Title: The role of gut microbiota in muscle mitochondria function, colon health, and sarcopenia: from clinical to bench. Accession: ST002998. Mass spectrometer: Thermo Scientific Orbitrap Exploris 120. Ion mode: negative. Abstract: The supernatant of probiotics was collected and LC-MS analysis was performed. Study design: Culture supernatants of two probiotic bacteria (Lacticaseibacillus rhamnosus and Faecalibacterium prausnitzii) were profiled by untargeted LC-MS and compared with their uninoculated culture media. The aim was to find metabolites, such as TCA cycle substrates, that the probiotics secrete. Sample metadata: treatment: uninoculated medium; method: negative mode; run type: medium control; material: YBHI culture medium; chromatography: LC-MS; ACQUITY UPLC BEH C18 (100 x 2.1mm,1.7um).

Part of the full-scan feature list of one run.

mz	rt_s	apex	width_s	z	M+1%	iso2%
409.1	26	6.9e5	3	-	-	-
365.3	26	6.7e5	3	-	-	-
415.3	26	6.5e5	3	-	-	-
381.1	26	4.4e5	3	-	-	-
339.1	26	3.6e5	9	-	-	-
97.0	26	3.1e5	3	-	-	-
134.0	26	2.7e5	3	-	-	-
107.1	26	2.8e6	2	-	-	-
160.1	26	2.2e6	2	-	-	-
83.0	26	1.9e6	3	-	-	-
387.3	26	1.5e6	2	-	-	-
187.1	26	1.1e6	4	-	-	-
154.0	26	9.7e5	3	-	-	-
237.1	26	9.6e5	5	-	-	-
177.0	26	9.0e5	5	-	-	-
217.1	26	8.0e5	5	-	-	-
227.1	26	6.4e5	5	-	-	-
278.1	26	4.4e5	7	-	-	-
122.1	26	3.5e5	2	-	-	-
120.0	26	2.4e5	5	-	-	-
91.1	27	2.6e6	4	-	-	-
262.1	27	2.5e6	4	-	-	-
222.1	27	2.3e6	3	-	-	-
113.0	27	2.2e6	3	-	-	-
189.0	27	2.2e6	3	-	-	-
143.1	27	2.1e6	4	-	-	-
252.1	27	1.3e6	3	-	-	-
251.1	27	1.3e6	3	-	-	-
216.1	27	1.3e6	4	-	-	-
136.0	27	1.1e6	7	-	-	-
211.1	27	8.7e5	6	-	-	-
215.1	27	8.6e5	3	-	-	-
268.1	27	8.1e5	3	-	-	-
321.1	27	7.0e5	3	-	-	-
196.1	27	6.7e5	4	-	-	-
333.1	27	6.7e5	5	-	-	-
297.2	27	6.2e5	4	-	-	-
138.0	27	6.1e5	8	-	-	-
265.1	27	6.0e5	6	-	-	-
355.2	27	4.2e5	2	-	-	-
126.0	27	2.9e5	17	-	-	-
266.1	27	2.6e5	5	-	-	-
421.1	27	2.2e5	7	-	-	-
316.1	28	2.4e6	3	-	-	-
315.1	28	8.7e5	3	-	-	-
263.0	28	8.3e5	3	-	-	-
270.1	28	5.4e5	3	-	-	-
296.1	28	4.0e5	4	-	-	-
175.0	28	2.5e6	3	-	-	-
205.1	28	2.4e6	3	-	-	-
541.2	28	1.8e6	4	-	-	-
236.1	28	1.8e6	3	-	-	-
254.1	28	1.7e6	3	-	-	-
161.0	28	1.3e6	3	-	-	-
346.2	28	1.2e6	3	-	-	-
221.1	28	1.0e6	3	-	-	-
168.1	28	8.7e5	3	-	-	-
224.1	28	8.1e5	12	-	-	-
363.1	28	7.7e5	5	-	-	-
201.0	28	6.7e5	4	-	-	-
239.1	28	6.1e5	5	-	-	-
210.1	28	5.1e5	5	-	-	-
336.1	28	4.9e5	7	-	-	-
245.1	28	3.0e5	4	-	-	-
166.0	29	9.6e5	6	-	-	-
271.2	29	5.0e5	5	-	-	-
323.1	29	3.5e5	5	-	-	-
140.0	29	3.4e5	5	-	-	-
127.0	30	1.1e6	8	-	-	-
123.0	30	8.5e5	5	-	-	-
194.0	30	6.9e5	10	-	-	-
405.1	30	5.3e5	4	-	-	-
317.1	30	3.0e6	4	-	-	-
182.8	30	2.8e6	3	-	-	-
341.1	30	2.4e6	4	1	17	-
181.0	30	1.5e6	7	-	-	-
184.8	30	1.4e6	3	-	-	-
212.1	30	1.1e6	3	-	-	-
255.2	30	7.7e5	3	-	-	-
609.2	30	5.8e5	4	-	-	-
327.2	30	4.7e5	5	-	-	-
400.1	30	3.9e5	2	-	-	-
408.2	30	3.0e5	3	-	-	-
375.1	30	2.6e5	3	-	-	-
99.0	31	2.6e6	6	-	-	-
144.0	31	1.9e6	3	-	-	-
147.0	31	1.6e6	6	-	-	-
249.0	31	1.1e6	7	-	-	-
304.1	31	9.7e5	3	-	-	-
246.1	31	6.1e5	7	-	-	-
94.0	31	2.1e5	3	-	-	-
208.1	32	1.2e6	5	-	-	-
366.0	32	3.9e5	6	-	-	-
128.0	32	3.6e5	9	-	-	-
324.1	32	2.7e5	4	-	-	-
73.0	33	2.5e6	4	1	7	-
347.2	33	2.3e6	5	-	-	-
133.1	33	1.1e6	3	-	-	-
173.1	33	1.0e6	5	-	-	-
193.1	33	8.5e5	5	-	-	-
368.1	33	5.5e5	3	-	-	-
381.1	33	3.2e5	6	-	-	-
353.2	33	2.5e5	8	-	-	-
231.1	34	3.1e6	3	-	-	-
248.1	34	2.9e6	4	-	-	-
313.2	34	2.6e6	6	1	23	28
292.1	34	2.5e6	4	-	-	-
168.1	34	1.9e6	6	-	-	-
139.1	34	1.4e6	4	-	-	-
307.1	34	1.2e6	3	-	-	-
302.1	34	1.0e6	9	-	-	-
209.1	34	8.1e5	5	-	-	-
140.1	34	6.8e5	3	-	-	-
255.2	34	6.7e5	9	-	-	-
250.1	34	4.6e5	6	-	-	-
356.3	34	2.8e5	13	-	-	-
277.1	34	2.2e5	5	-	-	-
189.0	34	2.7e6	5	-	-	-
176.1	34	1.8e6	3	-	-	-
97.0	34	7.3e5	5	-	-	-
223.0	34	6.3e5	5	-	-	-
289.0	34	4.1e5	5	-	-	-
236.1	34	3.5e5	5	-	-	-
86.0	34	3.4e5	6	-	-	-
241.1	34	3.3e5	4	-	-	-
135.0	34	2.3e5	9	-	-	-
106.0	34	1.5e5	7	-	-	-
77.0	34	1.5e5	3	-	-	-
311.2	35	7.4e5	4	-	-	-
319.2	36	2.6e6	5	-	-	-
138.1	36	1.3e6	4	-	-	-
357.1	36	1.1e6	7	-	-	-
109.0	36	9.5e5	5	-	-	-
256.2	36	8.2e5	4	-	-	-
98.0	36	6.1e5	25	-	-	-
280.2	36	3.9e5	5	-	-	-
361.1	36	3.3e5	4	-	-	-
526.2	36	3.2e5	2	-	-	-
141.0	36	1.6e6	9	-	-	-
83.0	36	1.4e6	4	-	-	-
110.0	36	2.2e5	12	-	-	-
90.0	36	2.2e5	8	-	-	-
174.1	37	2.3e6	5	-	-	-
119.0	37	1.6e6	3	-	-	-
229.1	37	1.1e6	5	-	-	-
162.1	37	1.1e6	5	-	-	-
145.1	37	1.0e6	8	-	-	-
120.0	37	9.6e5	4	-	-	-
362.2	37	7.3e5	3	-	-	-
207.1	37	5.5e5	19	-	-	-
92.1	37	5.2e5	4	-	-	-
334.1	37	3.7e5	3	-	-	-
369.1	37	2.1e5	3	-	-	-
257.1	38	1.9e6	3	-	-	-
278.1	38	1.8e6	4	-	-	-
331.1	38	1.8e6	5	-	-	-
343.2	38	1.5e6	3	-	-	-
392.2	38	1.2e6	3	1	32	-
267.1	38	8.5e5	5	-	-	-
191.0	38	8.2e5	5	-	-	-
451.3	38	3.4e5	15	-	-	-
305.2	38	2.2e6	5	-	-	-
275.1	38	2.0e6	9	-	-	-
358.2	38	1.7e6	3	1	20	28
339.1	38	1.2e6	3	-	-	-
483.2	38	8.1e5	4	-	-	-
350.2	38	7.9e5	3	1	33	-
332.1	38	7.5e5	3	-	-	-
337.1	38	6.0e5	4	-	-	-
320.1	38	5.1e5	7	-	-	-
266.1	38	4.7e5	5	-	-	-
402.2	38	4.5e5	5	-	-	-
265.1	38	4.3e5	9	-	-	-
398.2	38	2.9e5	8	-	-	-
310.1	38	2.8e5	7	-	-	-
376.2	38	2.6e5	9	-	-	-
107.1	38	2.4e5	7	-	-	-
298.1	38	2.4e5	11	-	-	-
396.2	38	1.8e5	5	-	-	-
151.0	39	2.9e6	5	-	-	-
198.0	39	2.6e6	6	-	-	-
334.2	39	1.4e6	7	-	-	-
196.1	39	1.2e6	3	-	-	-
516.2	39	1.0e6	3	-	-	-
354.1	39	8.5e5	3	-	-	-
312.2	39	1.7e5	7	-	-	-
175.1	40	1.4e6	8	-	-	-
197.1	40	1.2e6	4	-	-	-
167.1	40	9.5e5	3	-	-	-
160.0	40	9.3e5	3	-	-	-
208.1	40	8.9e5	4	-	-	-
288.1	40	6.5e5	6	-	-	-
427.2	40	6.5e5	3	-	-	-
254.1	40	6.0e5	5	-	-	-
80.0	40	5.1e5	5	-	-	-
462.2	40	1.7e5	12	-	-	-
85.0	40	2.3e6	5	-	-	-
303.1	40	2.2e6	6	-	-	-
308.1	40	1.9e6	3	-	-	-
439.2	40	1.7e6	3	-	-	-
